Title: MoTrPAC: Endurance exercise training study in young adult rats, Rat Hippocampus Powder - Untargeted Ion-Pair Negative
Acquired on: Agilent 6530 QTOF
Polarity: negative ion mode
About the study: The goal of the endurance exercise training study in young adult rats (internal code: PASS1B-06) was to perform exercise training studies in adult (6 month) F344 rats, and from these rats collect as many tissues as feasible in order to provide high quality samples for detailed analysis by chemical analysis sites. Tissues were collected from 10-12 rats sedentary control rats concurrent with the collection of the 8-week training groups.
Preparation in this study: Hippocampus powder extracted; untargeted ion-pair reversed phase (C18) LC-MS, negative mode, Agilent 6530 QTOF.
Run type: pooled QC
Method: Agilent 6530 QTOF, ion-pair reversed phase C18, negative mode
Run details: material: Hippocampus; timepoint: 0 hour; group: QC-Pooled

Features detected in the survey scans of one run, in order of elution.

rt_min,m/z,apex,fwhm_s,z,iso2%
14.75,865.291,1.2e3,4,-,-
14.75,542.300,1.2e3,6,-,-
14.75,472.338,1.2e3,14,-,-
14.75,528.471,1.1e3,6,-,-
14.75,1079.595,1.1e3,4,-,-
14.75,1148.018,1.1e3,6,-,-
14.75,811.596,1.1e3,14,-,-
14.77,845.174,3.2e3,5,-,-
14.77,731.620,2.2e3,15,-,-
14.77,1015.128,2.0e3,4,-,-
14.77,672.249,1.7e3,7,-,-
14.77,761.201,1.7e3,7,-,-
14.77,1100.106,1.6e3,8,-,-
14.77,1095.628,1.5e3,4,-,-
14.79,809.598,4.8e3,15,-,-
14.79,522.298,4.8e3,5,-,-
14.79,1050.594,3.8e3,4,1,-
14.79,494.331,3.2e3,13,-,-
14.79,494.295,3.2e3,32,-,-
14.79,557.276,2.7e3,5,-,-
14.79,1047.621,2.0e3,4,-,-
14.79,822.608,1.8e3,15,1,-
14.79,1138.017,1.2e3,5,2,-
14.79,869.556,1.1e3,5,-,-
14.80,919.518,3.8e3,6,-,-
14.80,632.273,1.9e3,6,-,-
14.82,727.586,2.1e3,13,-,-
14.82,390.282,1.4e3,11,-,-
14.84,878.466,3.5e3,5,-,-
14.84,651.329,2.6e3,8,1,-
14.84,297.131,2.2e3,10,-,-
14.84,632.235,2.1e3,4,-,-
14.84,378.129,1.8e3,6,-,-
14.84,669.245,1.8e3,4,-,-
14.84,1010.536,1.8e3,3,-,-
14.84,758.279,1.7e3,8,-,-
14.84,489.328,1.6e3,6,-,-
14.84,328.163,1.5e3,8,-,-
14.84,738.221,1.4e3,4,-,-
14.84,1156.438,1.4e3,9,-,-
